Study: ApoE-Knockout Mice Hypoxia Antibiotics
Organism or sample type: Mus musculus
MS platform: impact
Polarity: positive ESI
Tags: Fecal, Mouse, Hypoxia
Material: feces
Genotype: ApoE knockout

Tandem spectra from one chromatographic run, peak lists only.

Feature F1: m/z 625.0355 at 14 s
{"mz_values": [285.953, 289.944, 290.929, 311.952, 329.957, 331.955, 351.957, 353.955, 373.965, 393.970, 413.977, 415.971, 455.985, 457.982, 475.991, 477.988, 540.005, 541.008, 558.016, 559.016, 622.028, 623.031],
 "intensity_values": [2, 3, 2, 2, 2, 7, 5, 3, 3, 7, 5, 4, 5, 2, 6, 10, 21, 6, 7, 3, 100, 36]}

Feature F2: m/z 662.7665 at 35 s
{"mz_values": [121.028, 126.055, 138.053, 144.064, 151.041, 167.035, 179.035, 186.076, 189.123, 196.059, 197.045, 204.088, 214.070, 215.056, 232.083, 256.080, 270.144, 274.093, 275.096, 292.101, 366.139, 377.201],
 "intensity_values": [18, 26, 10, 13, 11, 30, 15, 23, 22, 10, 26, 33, 12, 11, 10, 12, 19, 100, 12, 28, 11, 14]}

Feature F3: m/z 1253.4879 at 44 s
{"mz_values": [126.055, 138.054, 168.065, 186.077, 189.087, 204.087, 205.090, 274.093, 292.102, 293.108, 306.166, 352.124, 366.140, 495.181, 496.183, 509.245, 657.231, 800.342, 801.343, 802.342, 948.322, 1253.480],
 "intensity_values": [13, 15, 10, 36, 12, 100, 14, 82, 50, 9, 35, 8, 19, 53, 17, 22, 21, 23, 8, 8, 16, 14]}

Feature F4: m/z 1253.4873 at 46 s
{"mz_values": [126.055, 138.055, 168.066, 186.077, 189.086, 204.087, 274.092, 275.095, 292.103, 306.165, 348.105, 366.140, 495.181, 496.183, 509.245, 510.246, 657.232, 658.237, 800.334, 948.328, 962.396, 1253.492],
 "intensity_values": [8, 12, 10, 27, 18, 100, 73, 14, 58, 41, 7, 14, 45, 10, 20, 7, 16, 8, 18, 10, 9, 10]}

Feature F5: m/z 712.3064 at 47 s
{"mz_values": [121.029, 138.056, 167.034, 168.067, 172.061, 173.130, 179.034, 186.075, 196.060, 197.046, 204.088, 214.070, 215.057, 256.085, 259.142, 274.092, 275.093, 292.100, 476.282, 477.284, 679.361, 680.364],
 "intensity_values": [24, 10, 23, 11, 11, 8, 15, 9, 13, 24, 17, 11, 13, 14, 9, 100, 13, 26, 40, 9, 58, 20]}

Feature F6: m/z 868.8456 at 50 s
{"mz_values": [121.029, 126.056, 138.054, 167.034, 179.035, 186.078, 197.046, 204.086, 217.120, 256.082, 274.093, 275.095, 292.103, 369.176, 537.231, 555.242, 573.250, 574.249, 603.294, 622.030, 789.356, 790.364],
 "intensity_values": [6, 6, 7, 19, 7, 10, 15, 11, 24, 13, 100, 14, 27, 6, 6, 26, 21, 9, 11, 7, 18, 7]}

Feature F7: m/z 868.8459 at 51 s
{"mz_values": [126.055, 138.053, 167.034, 179.034, 186.077, 196.061, 197.044, 199.108, 204.087, 214.071, 217.120, 256.083, 274.092, 275.095, 292.103, 537.231, 555.239, 573.252, 574.253, 603.299, 789.361, 790.359],
 "intensity_values": [9, 10, 17, 9, 10, 9, 14, 9, 25, 8, 11, 16, 100, 16, 26, 10, 21, 25, 9, 19, 30, 11]}

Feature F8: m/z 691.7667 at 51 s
{"mz_values": [121.029, 126.054, 138.055, 144.065, 151.039, 167.035, 179.038, 186.076, 196.060, 197.045, 201.121, 204.087, 214.071, 215.055, 217.120, 219.135, 232.083, 256.081, 274.092, 275.093, 292.103, 435.209],
 "intensity_values": [28, 19, 14, 11, 12, 31, 15, 17, 12, 48, 13, 36, 14, 11, 17, 27, 17, 19, 100, 18, 35, 31]}

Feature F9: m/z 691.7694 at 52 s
{"mz_values": [121.027, 126.054, 167.033, 168.066, 179.035, 186.077, 196.062, 197.045, 201.125, 204.088, 214.072, 217.119, 219.134, 232.082, 256.082, 274.093, 292.103, 300.120, 366.137, 381.176, 399.186, 435.209],
 "intensity_values": [12, 10, 28, 11, 12, 16, 12, 28, 12, 26, 12, 13, 19, 11, 15, 100, 30, 14, 12, 9, 8, 13]}

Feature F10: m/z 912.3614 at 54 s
{"mz_values": [121.031, 138.057, 167.035, 179.035, 186.076, 197.046, 204.088, 214.074, 215.056, 217.119, 232.081, 256.084, 274.093, 275.095, 292.102, 603.298, 642.274, 643.279, 660.284, 661.288, 876.395, 877.395],
 "intensity_values": [8, 6, 17, 8, 8, 12, 16, 9, 6, 14, 6, 10, 100, 12, 30, 8, 15, 6, 30, 10, 27, 9]}

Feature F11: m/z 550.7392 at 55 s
{"mz_values": [121.030, 126.057, 134.057, 140.070, 151.038, 167.035, 179.034, 184.110, 186.077, 196.060, 197.045, 198.043, 204.086, 212.106, 214.068, 215.058, 215.138, 216.139, 230.112, 232.075, 274.091, 292.106],
 "intensity_values": [18, 25, 13, 17, 24, 18, 20, 27, 25, 17, 34, 12, 33, 14, 18, 12, 100, 12, 20, 12, 19, 15]}

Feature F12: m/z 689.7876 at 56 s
{"mz_values": [121.028, 126.055, 138.055, 144.068, 167.034, 179.035, 186.076, 196.061, 197.044, 201.125, 204.087, 214.071, 215.056, 217.119, 219.134, 232.084, 256.082, 274.092, 275.094, 292.103, 300.118, 435.208],
 "intensity_values": [13, 14, 9, 10, 38, 14, 18, 13, 26, 10, 36, 10, 12, 18, 22, 10, 14, 100, 13, 33, 10, 26]}

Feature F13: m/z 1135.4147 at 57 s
{"mz_values": [126.055, 138.055, 167.034, 168.067, 186.074, 187.083, 197.044, 204.088, 205.091, 256.082, 274.092, 275.096, 292.102, 321.139, 366.139, 367.140, 528.186, 657.235, 658.235, 755.286, 857.316, 1077.416],
 "intensity_values": [7, 26, 11, 50, 12, 6, 12, 78, 13, 8, 100, 9, 46, 6, 75, 11, 11, 23, 7, 6, 6, 7]}

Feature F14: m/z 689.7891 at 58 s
{"mz_values": [121.029, 126.056, 166.051, 167.034, 168.066, 179.035, 186.077, 196.062, 197.045, 201.124, 204.087, 214.071, 215.057, 219.134, 232.082, 256.082, 274.093, 275.093, 292.103, 300.120, 399.188, 435.206],
 "intensity_values": [12, 16, 10, 31, 8, 12, 21, 8, 27, 13, 40, 8, 9, 19, 8, 19, 100, 10, 24, 8, 11, 22]}

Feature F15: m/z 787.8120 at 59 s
{"mz_values": [121.029, 138.057, 151.040, 167.034, 186.077, 197.046, 204.087, 215.054, 229.119, 232.082, 256.084, 274.092, 275.097, 276.098, 288.151, 292.102, 399.182, 498.252, 516.263, 605.312, 606.314, 627.295],
 "intensity_values": [19, 10, 12, 12, 14, 28, 28, 11, 11, 9, 11, 100, 14, 7, 12, 35, 9, 10, 14, 21, 12, 10]}

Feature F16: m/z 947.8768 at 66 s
{"mz_values": [126.056, 138.058, 145.064, 167.035, 178.047, 179.034, 182.046, 184.059, 185.052, 186.074, 204.086, 217.120, 256.082, 274.093, 275.097, 292.102, 318.169, 366.142, 569.209, 603.302, 714.329, 731.313],
 "intensity_values": [14, 13, 13, 27, 11, 12, 12, 12, 12, 21, 42, 17, 18, 100, 15, 33, 12, 17, 17, 19, 11, 17]}

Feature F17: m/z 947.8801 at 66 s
{"mz_values": [126.055, 167.036, 168.065, 184.061, 186.076, 197.046, 204.086, 205.089, 215.055, 217.121, 232.084, 256.082, 274.093, 275.097, 292.103, 293.102, 366.136, 604.312, 704.320, 713.314, 714.324, 731.317],
 "intensity_values": [12, 20, 9, 9, 14, 20, 40, 8, 17, 9, 11, 8, 100, 23, 27, 9, 19, 13, 8, 12, 7, 12]}

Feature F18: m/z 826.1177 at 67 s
{"mz_values": [121.031, 133.068, 146.059, 147.067, 168.068, 188.071, 204.088, 205.099, 206.102, 215.139, 274.085, 292.101, 333.138, 389.204, 540.002, 571.041, 617.731, 622.029, 622.141, 623.034, 681.656, 818.298],
 "intensity_values": [3, 3, 3, 3, 6, 48, 9, 13, 5, 3, 5, 3, 3, 3, 3, 3, 3, 100, 3, 28, 3, 3]}

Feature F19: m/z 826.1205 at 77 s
{"mz_values": [108.075, 138.057, 146.062, 173.053, 188.071, 188.113, 189.070, 204.087, 205.099, 217.165, 325.148, 404.080, 478.495, 579.025, 621.858, 621.927, 622.028, 622.932, 623.039, 623.128, 624.038, 672.207],
 "intensity_values": [2, 4, 2, 3, 40, 2, 3, 4, 9, 2, 3, 2, 2, 2, 3, 2, 100, 3, 15, 3, 4, 2]}

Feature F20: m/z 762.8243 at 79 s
{"mz_values": [121.027, 126.055, 138.056, 160.042, 166.049, 167.034, 179.033, 186.077, 196.065, 197.045, 201.123, 204.087, 256.083, 274.093, 275.096, 292.103, 324.137, 366.140, 371.186, 442.230, 460.236, 577.316],
 "intensity_values": [45, 19, 21, 24, 21, 47, 21, 23, 15, 16, 21, 29, 25, 100, 28, 34, 13, 19, 18, 30, 21, 56]}

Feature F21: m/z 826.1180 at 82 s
{"mz_values": [92.060, 100.076, 126.051, 146.061, 164.090, 188.072, 189.075, 190.080, 204.089, 205.097, 274.094, 275.094, 324.137, 469.202, 472.196, 540.008, 620.759, 621.804, 622.029, 623.033, 624.040, 624.162],
 "intensity_values": [3, 2, 2, 4, 3, 61, 7, 3, 3, 17, 2, 3, 3, 2, 2, 5, 3, 3, 100, 20, 8, 3]}

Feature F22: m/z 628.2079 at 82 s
{"mz_values": [147.091, 151.040, 151.086, 152.094, 160.044, 174.061, 175.086, 189.070, 189.124, 191.082, 192.064, 250.097, 261.107, 262.091, 274.093, 279.114, 280.119, 307.114, 324.137, 325.140, 368.122, 625.036],
 "intensity_values": [18, 18, 17, 13, 20, 17, 19, 28, 13, 16, 13, 11, 13, 12, 31, 29, 14, 39, 100, 16, 15, 13]}

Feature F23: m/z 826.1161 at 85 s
{"mz_values": [138.057, 144.086, 146.061, 188.071, 189.075, 197.047, 204.062, 204.086, 205.098, 206.096, 222.102, 274.092, 316.104, 324.139, 339.118, 347.657, 501.151, 621.929, 622.027, 623.029, 624.048, 700.496],
 "intensity_values": [3, 3, 3, 46, 9, 4, 4, 3, 14, 3, 4, 6, 3, 3, 3, 3, 3, 7, 100, 20, 5, 3]}

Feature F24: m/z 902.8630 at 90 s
{"mz_values": [138.055, 144.066, 145.049, 163.059, 168.068, 186.077, 203.100, 204.086, 307.109, 316.105, 342.187, 366.146, 368.125, 368.188, 497.738, 578.767, 579.260, 588.298, 589.284, 655.343, 791.370, 792.375],
 "intensity_values": [47, 19, 18, 30, 35, 26, 62, 100, 18, 19, 16, 14, 19, 14, 15, 12, 14, 20, 19, 12, 30, 14]}

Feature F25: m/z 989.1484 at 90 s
{"mz_values": [106.064, 138.059, 151.087, 160.046, 174.060, 175.087, 189.069, 191.087, 204.088, 209.093, 262.092, 278.133, 279.116, 306.128, 307.111, 308.115, 324.136, 325.140, 326.131, 368.128, 369.129, 622.027],
 "intensity_values": [12, 6, 19, 17, 18, 20, 13, 14, 6, 8, 6, 6, 11, 6, 45, 6, 100, 21, 9, 37, 8, 7]}

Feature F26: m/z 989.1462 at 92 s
{"mz_values": [106.065, 150.060, 151.087, 160.044, 174.060, 175.087, 189.069, 191.086, 192.067, 204.086, 209.093, 262.095, 274.094, 279.115, 306.126, 307.111, 308.113, 324.138, 325.139, 326.135, 368.127, 369.127],
 "intensity_values": [12, 4, 9, 14, 16, 17, 7, 14, 6, 4, 6, 5, 4, 10, 6, 50, 11, 100, 18, 6, 23, 7]}

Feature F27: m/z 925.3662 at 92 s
{"mz_values": [126.055, 151.087, 174.058, 186.077, 189.073, 191.084, 204.087, 214.072, 274.094, 275.099, 279.118, 292.103, 307.113, 308.117, 324.136, 325.139, 368.126, 369.126, 370.131, 495.185, 534.275, 535.274],
 "intensity_values": [11, 14, 24, 20, 17, 14, 44, 12, 47, 16, 13, 18, 31, 13, 100, 27, 23, 19, 15, 12, 44, 15]}

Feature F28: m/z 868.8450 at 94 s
{"mz_values": [121.034, 134.062, 138.057, 167.036, 174.064, 178.050, 179.035, 186.079, 204.087, 214.079, 217.119, 274.092, 286.144, 292.103, 324.137, 325.131, 366.143, 387.188, 555.238, 556.237, 573.258, 789.362],
 "intensity_values": [18, 19, 27, 33, 17, 17, 29, 20, 39, 19, 30, 100, 16, 63, 37, 21, 20, 17, 30, 20, 23, 43]}

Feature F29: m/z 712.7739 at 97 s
{"mz_values": [121.028, 126.054, 138.054, 151.040, 167.034, 179.035, 182.044, 186.076, 197.045, 201.124, 204.088, 219.134, 256.082, 274.091, 275.096, 292.101, 300.118, 316.101, 317.107, 334.115, 417.196, 435.205],
 "intensity_values": [15, 34, 20, 24, 26, 51, 24, 30, 32, 16, 58, 37, 21, 100, 15, 26, 19, 76, 16, 32, 17, 31]}

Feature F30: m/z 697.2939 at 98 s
{"mz_values": [121.028, 151.039, 167.035, 179.034, 185.093, 186.077, 196.060, 197.046, 204.087, 214.073, 219.134, 228.131, 247.112, 256.083, 274.093, 275.096, 292.102, 316.134, 366.137, 428.249, 446.260, 449.205],
 "intensity_values": [17, 9, 17, 15, 8, 10, 12, 19, 22, 12, 10, 12, 19, 14, 100, 11, 21, 9, 14, 12, 18, 17]}

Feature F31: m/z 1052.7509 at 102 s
{"mz_values": [121.030, 126.054, 138.056, 151.041, 167.036, 168.068, 179.036, 186.077, 196.061, 197.046, 204.087, 215.057, 238.077, 256.082, 274.092, 275.094, 292.104, 293.107, 366.139, 495.181, 530.280, 731.331],
 "intensity_values": [11, 9, 16, 7, 15, 10, 10, 20, 7, 16, 59, 6, 7, 16, 100, 19, 52, 6, 16, 15, 8, 6]}

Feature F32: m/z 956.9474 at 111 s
{"mz_values": [121.028, 126.055, 138.055, 144.066, 167.035, 168.066, 179.035, 186.076, 197.045, 204.087, 214.072, 215.055, 215.140, 232.082, 256.082, 274.093, 275.096, 292.103, 366.137, 495.179, 751.432, 752.436],
 "intensity_values": [5, 6, 5, 4, 14, 3, 6, 11, 11, 24, 5, 7, 8, 4, 10, 100, 13, 37, 5, 4, 11, 6]}

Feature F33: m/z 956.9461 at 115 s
{"mz_values": [126.057, 138.054, 167.037, 168.067, 172.059, 186.078, 187.108, 196.063, 204.088, 214.068, 215.140, 238.070, 256.080, 274.092, 275.097, 292.102, 366.141, 545.286, 639.340, 656.365, 751.435, 770.399],
 "intensity_values": [17, 9, 9, 16, 8, 14, 8, 7, 27, 11, 14, 9, 14, 100, 17, 34, 9, 7, 7, 7, 13, 12]}

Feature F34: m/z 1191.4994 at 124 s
{"mz_values": [337.253, 462.267, 463.270, 464.267, 478.261, 480.277, 481.279, 482.279, 498.288, 499.291, 500.289, 514.283, 516.297, 517.301, 1013.577, 1014.579, 1015.581, 1031.589, 1032.592, 1033.590, 1111.544, 1112.550],
 "intensity_values": [10, 100, 26, 8, 5, 66, 17, 6, 59, 15, 6, 3, 16, 4, 11, 7, 4, 12, 7, 3, 8, 5]}

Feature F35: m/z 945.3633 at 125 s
{"mz_values": [114.038, 126.025, 160.044, 161.046, 162.043, 191.082, 337.254, 338.255, 348.099, 350.116, 351.119, 352.116, 462.266, 463.269, 464.270, 480.277, 481.279, 482.277, 498.286, 499.291, 500.287, 516.294],
 "intensity_values": [4, 3, 100, 9, 5, 18, 12, 4, 4, 37, 8, 8, 56, 17, 4, 31, 13, 3, 12, 7, 3, 5]}

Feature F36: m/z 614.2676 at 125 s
{"mz_values": [121.101, 126.022, 159.117, 199.150, 208.065, 209.133, 213.164, 227.144, 227.179, 241.195, 319.242, 320.245, 337.252, 338.257, 352.156, 462.266, 463.270, 464.267, 480.276, 481.279, 482.277, 498.286],
 "intensity_values": [2, 12, 2, 4, 8, 4, 4, 11, 4, 3, 13, 3, 39, 11, 3, 100, 33, 8, 16, 5, 3, 5]}

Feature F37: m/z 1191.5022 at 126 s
{"mz_values": [319.245, 337.253, 338.256, 462.267, 463.270, 464.269, 480.277, 481.280, 482.280, 498.287, 499.291, 500.290, 516.297, 517.299, 995.567, 1013.578, 1014.581, 1031.585, 1032.590, 1033.585, 1111.543, 1112.550],
 "intensity_values": [3, 14, 3, 100, 29, 9, 82, 22, 6, 59, 19, 5, 17, 5, 4, 17, 7, 11, 7, 4, 8, 5]}

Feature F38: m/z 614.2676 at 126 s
{"mz_values": [126.022, 148.003, 199.147, 208.065, 209.132, 213.162, 225.164, 227.144, 227.179, 295.206, 319.242, 320.245, 337.252, 338.255, 395.256, 462.266, 463.269, 464.269, 480.276, 481.278, 498.288, 520.273],
 "intensity_values": [12, 3, 4, 11, 5, 5, 2, 13, 3, 3, 15, 5, 47, 14, 3, 100, 33, 11, 17, 5, 5, 3]}

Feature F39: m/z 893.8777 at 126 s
{"mz_values": [126.021, 159.118, 160.047, 208.060, 227.146, 229.152, 234.151, 255.113, 319.240, 337.253, 338.258, 462.266, 463.270, 464.188, 464.269, 480.277, 481.280, 482.276, 498.288, 499.288, 500.292, 517.286],
 "intensity_values": [5, 4, 4, 5, 6, 4, 5, 4, 10, 28, 11, 100, 30, 4, 9, 48, 15, 7, 19, 8, 4, 4]}

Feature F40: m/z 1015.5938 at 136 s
{"mz_values": [126.022, 159.117, 209.132, 227.143, 319.241, 320.244, 337.252, 338.255, 354.174, 462.266, 463.270, 464.269, 465.270, 478.268, 480.277, 481.279, 482.278, 498.287, 499.291, 500.288, 516.297, 517.296],
 "intensity_values": [3, 2, 2, 2, 4, 3, 20, 8, 2, 100, 42, 14, 5, 2, 45, 16, 7, 32, 10, 4, 12, 3]}

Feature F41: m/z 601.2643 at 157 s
{"mz_values": [109.100, 122.027, 130.048, 144.104, 163.092, 185.100, 241.146, 243.110, 271.103, 285.124, 297.121, 297.186, 299.138, 300.143, 301.156, 313.155, 381.259, 464.177, 487.200, 487.240, 581.239, 599.282],
 "intensity_values": [16, 12, 13, 23, 12, 10, 11, 17, 10, 29, 13, 10, 100, 42, 15, 12, 13, 14, 10, 14, 11, 10]}

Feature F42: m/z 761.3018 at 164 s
{"mz_values": [124.996, 184.074, 185.077, 186.079, 271.142, 286.135, 287.138, 293.208, 299.078, 299.139, 300.143, 302.180, 339.110, 457.156, 463.215, 475.170, 476.170, 489.253, 504.289, 533.762, 759.285, 761.306],
 "intensity_values": [3, 100, 8, 3, 2, 2, 2, 2, 3, 63, 18, 2, 2, 2, 2, 27, 8, 2, 2, 2, 2, 3]}

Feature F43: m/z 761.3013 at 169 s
{"mz_values": [125.001, 179.046, 184.074, 185.078, 186.078, 211.133, 241.135, 242.136, 256.125, 269.124, 283.121, 287.133, 293.207, 299.139, 300.142, 301.148, 457.161, 458.169, 475.170, 476.175, 477.174, 478.183],
 "intensity_values": [3, 2, 100, 6, 3, 2, 14, 2, 2, 2, 2, 2, 3, 53, 10, 5, 9, 3, 97, 20, 6, 2]}

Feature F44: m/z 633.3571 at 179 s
{"mz_values": [85.027, 93.071, 119.086, 125.047, 130.050, 131.082, 144.103, 145.103, 155.087, 157.102, 165.089, 169.101, 185.133, 187.111, 188.152, 199.148, 300.281, 318.301, 380.182, 411.254, 468.301, 633.355],
 "intensity_values": [14, 9, 16, 11, 14, 16, 23, 11, 11, 14, 11, 12, 10, 10, 11, 10, 16, 16, 9, 9, 9, 100]}

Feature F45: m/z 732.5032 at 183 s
{"mz_values": [184.074, 252.270, 264.269, 265.256, 270.278, 282.279, 283.283, 300.290, 301.293, 318.300, 319.304, 320.305],
 "intensity_values": [2, 1, 1, 1, 1, 15, 3, 19, 4, 100, 20, 2]}

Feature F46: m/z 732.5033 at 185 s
{"mz_values": [184.074, 252.269, 264.267, 265.253, 270.281, 282.280, 283.283, 300.290, 301.293, 318.300, 319.303, 320.307],
 "intensity_values": [2, 2, 1, 1, 2, 16, 3, 23, 5, 100, 19, 3]}

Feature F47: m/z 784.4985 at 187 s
{"mz_values": [104.098, 110.072, 125.003, 125.075, 146.983, 163.066, 165.091, 169.125, 184.073, 257.230, 278.072, 282.280, 343.197, 370.295, 437.192, 487.325, 574.329, 577.522, 606.160, 624.371, 723.476, 782.552],
 "intensity_values": [7, 6, 5, 5, 14, 6, 8, 7, 100, 6, 6, 9, 6, 30, 6, 13, 8, 9, 5, 5, 6, 7]}

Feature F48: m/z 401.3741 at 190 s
{"mz_values": [74.064, 102.053, 109.103, 111.071, 117.976, 133.061, 144.088, 160.092, 201.164, 211.202, 227.933, 264.267, 266.281, 277.273, 294.278, 295.279, 298.315, 306.280, 324.289, 342.298, 343.310, 401.374],
 "intensity_values": [11, 33, 14, 10, 8, 12, 8, 8, 12, 15, 8, 32, 12, 10, 21, 12, 10, 20, 35, 20, 10, 100]}

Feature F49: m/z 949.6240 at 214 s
{"mz_values": [104.107, 184.074, 185.076, 258.110, 478.327, 479.332, 496.340, 497.342, 498.345],
 "intensity_values": [13, 33, 2, 1, 5, 1, 100, 22, 5]}

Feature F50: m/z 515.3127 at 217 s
{"mz_values": [86.096, 104.107, 105.110, 124.999, 146.982, 164.994, 180.958, 181.026, 184.074, 216.979, 240.102, 313.274, 314.277, 415.222, 449.196, 459.248, 460.251, 478.259, 478.326, 479.333, 485.779, 486.280],
 "intensity_values": [2, 40, 1, 1, 28, 3, 1, 1, 3, 3, 2, 28, 3, 4, 2, 100, 11, 1, 4, 2, 1, 1]}

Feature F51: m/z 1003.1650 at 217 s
{"mz_values": [104.107, 184.074, 185.079, 258.111, 313.273, 459.249, 460.251, 461.255, 478.326, 496.340, 497.343, 498.346, 508.340, 509.335, 510.356, 518.322, 519.325, 520.328, 599.436, 991.672, 992.675, 993.676],
 "intensity_values": [30, 37, 4, 2, 2, 26, 8, 2, 6, 100, 33, 7, 3, 2, 5, 75, 23, 3, 2, 15, 10, 3]}

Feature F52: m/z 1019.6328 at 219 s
{"mz_values": [104.107, 105.110, 184.075, 185.077, 459.247, 460.250, 478.328, 479.331, 496.339, 497.343, 498.345, 510.352, 518.322, 519.325, 520.330, 521.338, 522.354, 523.359, 552.256, 655.358, 1017.686, 1019.633],
 "intensity_values": [39, 3, 74, 4, 3, 3, 7, 3, 100, 27, 6, 3, 6, 8, 6, 3, 15, 4, 3, 3, 6, 7]}

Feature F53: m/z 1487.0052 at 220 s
{"mz_values": [104.107, 105.108, 184.074, 478.329, 479.333, 496.340, 497.343, 498.346, 510.357, 518.322, 599.437, 991.509, 991.672, 992.674, 993.679, 994.689, 1487.009],
 "intensity_values": [16, 1, 15, 3, 1, 100, 27, 8, 3, 2, 5, 2, 40, 21, 8, 2, 1]}

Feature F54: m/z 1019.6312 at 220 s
{"mz_values": [104.107, 105.110, 184.074, 185.077, 186.076, 258.110, 460.257, 478.329, 479.334, 496.339, 497.342, 498.345, 504.343, 510.356, 518.321, 519.327, 522.354, 523.359, 524.356, 525.351, 625.463, 1017.682],
 "intensity_values": [18, 3, 100, 5, 1, 1, 1, 5, 1, 67, 21, 4, 2, 1, 3, 1, 40, 13, 3, 1, 2, 12]}

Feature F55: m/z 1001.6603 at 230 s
{"mz_values": [104.107, 184.074, 240.099, 258.108, 443.249, 459.244, 480.343, 481.348, 482.359, 483.364, 485.262, 496.338, 504.343, 505.353, 510.360, 522.354, 523.357, 524.357, 525.363, 536.363, 537.366, 544.336],
 "intensity_values": [22, 41, 2, 2, 2, 2, 56, 17, 21, 3, 2, 4, 8, 3, 3, 100, 28, 4, 3, 3, 2, 4]}

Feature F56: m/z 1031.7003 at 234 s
{"mz_values": [104.107, 105.109, 184.074, 185.078, 258.115, 485.263, 492.345, 504.344, 508.369, 510.353, 511.294, 511.359, 512.364, 522.354, 523.357, 524.367, 532.353, 536.371, 544.338, 545.338, 613.466, 1031.702],
 "intensity_values": [29, 3, 58, 9, 3, 8, 6, 6, 3, 92, 3, 28, 5, 100, 23, 6, 3, 4, 13, 3, 2, 20]}

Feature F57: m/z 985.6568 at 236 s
{"mz_values": [104.107, 167.106, 184.073, 185.069, 197.053, 204.097, 237.219, 273.209, 310.317, 471.291, 480.341, 485.262, 504.348, 522.254, 522.355, 523.357, 524.318, 527.258, 532.343, 533.349, 544.329, 545.333],
 "intensity_values": [22, 7, 39, 6, 6, 6, 6, 6, 6, 7, 6, 6, 12, 7, 100, 9, 6, 7, 10, 7, 8, 6]}

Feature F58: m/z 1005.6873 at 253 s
{"mz_values": [104.107, 184.074, 185.076, 186.080, 341.304, 464.313, 482.322, 506.359, 507.369, 522.353, 524.370, 525.374, 526.289, 526.374, 527.381, 546.350],
 "intensity_values": [11, 79, 4, 1, 4, 1, 1, 7, 1, 1, 100, 28, 3, 6, 1, 2]}

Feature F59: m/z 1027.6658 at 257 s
{"mz_values": [87.100, 104.107, 105.113, 146.977, 164.997, 184.073, 186.074, 201.118, 257.108, 365.140, 451.374, 486.970, 487.277, 488.283, 489.266, 524.365, 525.369, 543.338, 546.245, 546.354, 547.357, 548.363],
 "intensity_values": [5, 34, 4, 5, 5, 11, 4, 4, 4, 5, 4, 4, 41, 14, 4, 9, 6, 4, 6, 100, 45, 7]}

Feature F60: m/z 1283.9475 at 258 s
{"mz_values": [104.107, 184.074, 185.078, 487.279, 506.357, 524.264, 524.370, 525.374, 526.376, 538.387, 546.352, 547.357, 548.370, 760.409, 760.583, 761.384, 761.586, 762.459, 762.593, 863.628, 863.678, 1283.945],
 "intensity_values": [8, 100, 7, 2, 1, 1, 30, 10, 1, 2, 6, 2, 1, 1, 25, 1, 12, 1, 3, 1, 2, 9]}

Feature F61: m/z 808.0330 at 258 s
{"mz_values": [81.071, 86.097, 104.107, 105.112, 146.984, 184.074, 240.099, 271.100, 301.215, 341.307, 487.280, 488.283, 489.292, 506.374, 524.364, 543.352, 545.349, 546.352, 547.357, 548.352, 563.320, 805.548],
 "intensity_values": [4, 5, 52, 5, 19, 27, 4, 3, 4, 12, 94, 17, 9, 9, 5, 8, 4, 100, 19, 5, 4, 5]}

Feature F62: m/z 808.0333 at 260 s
{"mz_values": [103.049, 104.107, 105.110, 146.983, 184.074, 185.061, 341.300, 487.277, 488.281, 489.283, 506.363, 524.371, 538.371, 544.341, 544.843, 546.281, 546.351, 547.355, 548.362, 627.476, 805.010, 805.513],
 "intensity_values": [3, 40, 6, 11, 16, 4, 7, 87, 24, 7, 5, 4, 5, 6, 4, 6, 100, 23, 6, 4, 5, 7]}

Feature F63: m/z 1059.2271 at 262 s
{"mz_values": [86.095, 104.107, 105.111, 184.074, 341.312, 487.280, 488.281, 506.360, 507.364, 524.370, 525.374, 526.378, 538.389, 546.352, 547.287, 547.355, 549.354, 627.469, 628.464, 1047.734, 1048.734, 1049.752],
 "intensity_values": [3, 35, 3, 28, 3, 28, 6, 6, 6, 100, 30, 5, 3, 73, 3, 23, 3, 4, 2, 17, 8, 5]}
